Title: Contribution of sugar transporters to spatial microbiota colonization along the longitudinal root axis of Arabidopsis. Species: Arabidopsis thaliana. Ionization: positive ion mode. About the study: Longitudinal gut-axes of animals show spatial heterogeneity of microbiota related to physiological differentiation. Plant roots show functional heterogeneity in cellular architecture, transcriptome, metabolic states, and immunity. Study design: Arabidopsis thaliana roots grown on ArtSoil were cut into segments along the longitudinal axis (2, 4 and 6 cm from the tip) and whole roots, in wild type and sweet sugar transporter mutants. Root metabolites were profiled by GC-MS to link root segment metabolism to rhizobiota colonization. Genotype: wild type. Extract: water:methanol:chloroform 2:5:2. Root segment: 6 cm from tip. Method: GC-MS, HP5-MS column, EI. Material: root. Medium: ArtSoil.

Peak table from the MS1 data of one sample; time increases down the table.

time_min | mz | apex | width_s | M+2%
23.57 | 327.014 | 9.3e3 | 8 | -
23.57 | 197.071 | 3.4e3 | 78 | -
23.60 | 207.149 | 3.0e3 | 3 | -
23.62 | 328.015 | 3.2e3 | 3 | -
23.64 | 192.988 | 4.3e3 | 2 | -
23.66 | 328.019 | 3.0e3 | 2 | -
23.71 | 131.032 | 4.0e3 | 15 | -
23.71 | 329.022 | 3.0e3 | 6 | -
23.73 | 327.016 | 9.6e3 | 29 | -
23.74 | 482.378 | 4.8e3 | 2 | -
23.74 | 165.158 | 3.7e3 | 2 | -
23.74 | 116.058 | 3.2e3 | 2 | -
23.74 | 207.153 | 3.0e3 | 1 | -
23.74 | 160.119 | 2.9e4 | 2 | -
23.74 | 120.089 | 2.4e4 | 2 | -
23.74 | 157.096 | 1.5e4 | 2 | -
23.74 | 177.157 | 1.3e4 | 2 | -
23.74 | 185.126 | 1.1e4 | 2 | -
23.74 | 245.218 | 9.4e3 | 2 | -
23.74 | 187.141 | 9.2e3 | 2 | -
23.74 | 144.087 | 8.9e3 | 2 | -
23.74 | 191.172 | 7.0e3 | 2 | -
23.74 | 287.263 | 6.7e3 | 2 | -
23.74 | 94.073 | 6.6e3 | 2 | -
23.74 | 92.057 | 6.4e3 | 3 | -
23.74 | 197.124 | 5.9e3 | 2 | -
23.74 | 200.148 | 5.9e3 | 2 | -
23.74 | 216.177 | 4.2e3 | 2 | -
23.74 | 205.186 | 4.2e3 | 2 | -
23.74 | 233.217 | 4.2e3 | 2 | -
23.74 | 484.391 | 4.2e3 | 2 | -
23.74 | 142.073 | 3.8e3 | 2 | -
23.74 | 235.233 | 3.8e3 | 2 | -
23.74 | 343.024 | 3.8e3 | 3 | -
23.74 | 341.308 | 3.3e3 | 2 | -
23.74 | 154.072 | 3.1e3 | 6 | -
23.74 | 143.082 | 2.9e4 | 2 | -
23.74 | 135.112 | 2.8e4 | 2 | -
23.74 | 69.068 | 2.8e4 | 2 | -
23.74 | 471.386 | 2.8e4 | 2 | 13
23.74 | 275.263 | 2.8e4 | 2 | -
23.74 | 163.142 | 2.8e4 | 2 | -
23.74 | 213.156 | 2.5e4 | 2 | -
23.74 | 67.052 | 2.4e4 | 2 | -
23.74 | 173.127 | 2.3e4 | 2 | -
23.74 | 149.127 | 2.3e4 | 2 | -
23.74 | 71.083 | 1.9e4 | 2 | -
23.74 | 217.187 | 1.9e4 | 2 | -
23.74 | 203.172 | 1.8e4 | 2 | -
23.74 | 117.066 | 1.8e4 | 2 | -
23.74 | 123.112 | 1.6e4 | 2 | -
23.74 | 146.102 | 1.6e4 | 2 | -
23.74 | 155.083 | 1.6e4 | 2 | -
23.74 | 85.098 | 1.5e4 | 2 | -
23.74 | 83.083 | 1.5e4 | 2 | -
23.74 | 97.098 | 1.4e4 | 2 | -
23.74 | 215.171 | 1.3e4 | 2 | -
23.74 | 148.117 | 1.3e4 | 2 | -
23.74 | 111.113 | 1.3e4 | 2 | -
23.74 | 199.141 | 1.2e4 | 2 | -
23.74 | 189.157 | 1.2e4 | 2 | -
23.74 | 355.322 | 1.2e4 | 2 | -
23.74 | 171.111 | 1.1e4 | 2 | -
23.74 | 329.308 | 1.1e4 | 2 | -
23.74 | 132.087 | 1.1e4 | 2 | -
23.74 | 134.103 | 1.1e4 | 2 | -
23.74 | 106.072 | 1.1e4 | 2 | -
23.74 | 354.316 | 1.0e4 | 2 | -
23.74 | 261.249 | 1.0e4 | 2 | -
23.74 | 259.233 | 9.7e3 | 2 | -
23.74 | 162.133 | 8.9e3 | 2 | -
23.74 | 108.088 | 8.9e3 | 2 | -
23.74 | 174.133 | 8.7e3 | 2 | -
23.74 | 247.233 | 8.6e3 | 2 | -
23.74 | 214.162 | 8.6e3 | 2 | -
23.74 | 368.330 | 8.4e3 | 2 | -
23.74 | 229.186 | 8.1e3 | 2 | -
23.74 | 136.117 | 7.3e3 | 2 | -
23.74 | 228.179 | 7.3e3 | 2 | -
23.74 | 115.052 | 7.2e3 | 2 | -
23.74 | 118.072 | 7.0e3 | 2 | -
23.74 | 274.255 | 6.9e3 | 2 | -
23.74 | 367.324 | 6.8e3 | 2 | -
23.74 | 125.128 | 6.0e3 | 2 | -
23.74 | 241.186 | 6.0e3 | 2 | -
23.74 | 231.202 | 5.9e3 | 2 | -
23.74 | 283.231 | 5.8e3 | 2 | -
23.74 | 61.009 | 5.1e3 | 3 | -
23.74 | 234.225 | 4.9e3 | 2 | -
23.74 | 156.087 | 4.7e3 | 2 | -
23.74 | 128.058 | 4.6e3 | 2 | -
23.74 | 75.102 | 4.6e3 | 3 | -
23.74 | 172.118 | 4.4e3 | 2 | -
23.74 | 345.250 | 4.3e3 | 2 | -
23.74 | 101.038 | 4.2e3 | 2 | -
23.74 | 221.218 | 4.1e3 | 2 | -
23.74 | 353.308 | 3.9e3 | 2 | -
23.74 | 301.278 | 3.9e3 | 2 | -
23.74 | 103.052 | 3.9e3 | 3 | -
23.74 | 80.055 | 3.8e3 | 3 | -
23.74 | 183.111 | 3.7e3 | 2 | -
23.74 | 186.132 | 3.5e3 | 2 | -
23.74 | 99.113 | 3.3e3 | 2 | -
23.74 | 219.203 | 3.3e3 | 2 | -
23.74 | 291.202 | 3.2e3 | 2 | -
23.74 | 141.066 | 3.1e3 | 2 | -
23.75 | 175.142 | 1.4e4 | 2 | -
23.75 | 201.156 | 1.2e4 | 2 | -
23.75 | 158.102 | 9.3e3 | 2 | -
23.75 | 137.127 | 9.0e3 | 2 | -
23.75 | 303.293 | 8.0e3 | 2 | -
23.75 | 227.172 | 6.7e3 | 2 | -
23.75 | 273.248 | 6.5e3 | 2 | -
23.75 | 169.096 | 6.1e3 | 2 | -
23.75 | 395.353 | 6.0e3 | 2 | -
23.75 | 302.286 | 5.4e3 | 2 | -
23.75 | 288.270 | 5.4e3 | 2 | -
23.75 | 151.142 | 5.0e3 | 2 | -
23.75 | 345.248 | 4.5e3 | 2 | -
23.75 | 207.202 | 4.4e3 | 2 | -
23.75 | 181.097 | 4.0e3 | 2 | -
23.75 | 253.184 | 3.9e3 | 3 | -
23.75 | 196.118 | 3.5e3 | 2 | -
23.75 | 370.347 | 3.4e3 | 2 | -
23.75 | 182.105 | 3.3e3 | 2 | -
23.75 | 195.111 | 3.1e3 | 3 | -
23.75 | 266.998 | 5.3e3 | 7 | -
23.76 | 192.991 | 3.9e3 | 1 | -
23.76 | 343.018 | 3.9e3 | 3 | -
23.78 | 192.988 | 4.3e3 | 4 | -
23.78 | 403.029 | 3.0e3 | 14 | -
23.78 | 328.020 | 3.2e3 | 8 | -
23.79 | 343.024 | 3.3e3 | 3 | -
23.79 | 329.021 | 3.1e3 | 7 | -
23.83 | 215.171 | 3.9e3 | 2 | -
23.86 | 217.081 | 6.1e3 | 14 | -
23.86 | 328.015 | 3.2e3 | 6 | -
23.86 | 192.989 | 4.0e3 | 2 | -
23.93 | 218.194 | 3.7e3 | 2 | -
23.94 | 192.989 | 4.2e3 | 6 | -
23.97 | 343.021 | 3.7e3 | 5 | -
24.03 | 343.025 | 3.3e3 | 3 | -
24.04 | 192.988 | 4.3e3 | 5 | -
24.04 | 328.018 | 3.1e3 | 4 | -
24.04 | 343.019 | 3.5e3 | 1 | -
24.04 | 207.150 | 3.0e3 | 3 | -
24.07 | 328.019 | 3.2e3 | 5 | -
24.07 | 207.153 | 3.0e3 | 5 | -
24.08 | 255.008 | 3.5e3 | 49 | -
24.09 | 329.021 | 3.2e3 | 24 | -
24.10 | 217.079 | 5.8e3 | 4 | -
24.12 | 343.023 | 3.4e3 | 3 | -
24.13 | 266.999 | 5.0e3 | 3 | -
24.15 | 156.001 | 3.7e3 | 51 | -
24.17 | 192.987 | 4.0e3 | 4 | -
24.20 | 221.077 | 3.7e3 | 34 | -
24.22 | 343.021 | 3.7e3 | 8 | -
24.26 | 217.081 | 5.7e3 | 10 | -
24.26 | 328.018 | 3.1e3 | 4 | -
24.28 | 266.997 | 5.7e3 | 14 | -
24.32 | 176.980 | 3.2e3 | 30 | -
24.34 | 192.987 | 4.3e3 | 6 | -
24.34 | 328.018 | 3.0e3 | 7 | -
24.37 | 343.023 | 3.3e3 | 5 | -
24.41 | 255.010 | 3.2e3 | 3 | -
24.44 | 192.988 | 4.3e3 | 5 | -
24.48 | 225.035 | 3.1e3 | 46 | -
24.49 | 328.014 | 3.0e3 | 5 | -
24.49 | 221.077 | 1.0e4 | 4 | -
24.49 | 189.069 | 8.8e3 | 4 | -
24.49 | 133.010 | 8.8e3 | 3 | -
24.49 | 203.083 | 4.3e3 | 3 | -
24.49 | 81.031 | 3.1e3 | 4 | -
24.49 | 243.114 | 2.1e4 | 3 | -
24.49 | 191.084 | 1.7e4 | 4 | -
24.49 | 129.032 | 9.7e3 | 4 | -
24.49 | 331.143 | 7.7e3 | 4 | -
24.49 | 230.107 | 7.1e3 | 4 | -
24.49 | 266.998 | 6.1e3 | 54 | -
24.49 | 157.062 | 5.8e3 | 4 | -
24.49 | 305.130 | 5.3e3 | 4 | -
24.49 | 131.032 | 4.8e3 | 77 | -
24.49 | 155.074 | 4.4e3 | 2 | -
24.49 | 229.099 | 4.3e3 | 3 | -
24.49 | 431.073 | 4.0e3 | 8 | -
24.49 | 291.115 | 3.5e3 | 3 | -
24.49 | 147.168 | 3.3e3 | 16 | -
24.50 | 271.108 | 2.8e4 | 3 | 15
24.50 | 451.202 | 2.7e4 | 3 | 23
24.50 | 129.067 | 2.2e4 | 3 | -
24.50 | 319.145 | 1.3e4 | 3 | 20
24.50 | 103.053 | 9.5e3 | 4 | -
24.50 | 450.195 | 8.7e3 | 3 | -
24.50 | 257.093 | 7.3e3 | 4 | -
24.50 | 430.075 | 5.2e3 | 14 | -
24.50 | 305.133 | 4.9e3 | 3 | -
24.50 | 143.049 | 4.3e3 | 3 | -
24.50 | 503.090 | 4.0e3 | 6 | 35
24.50 | 343.021 | 3.9e3 | 13 | -
24.50 | 365.153 | 3.8e3 | 3 | -
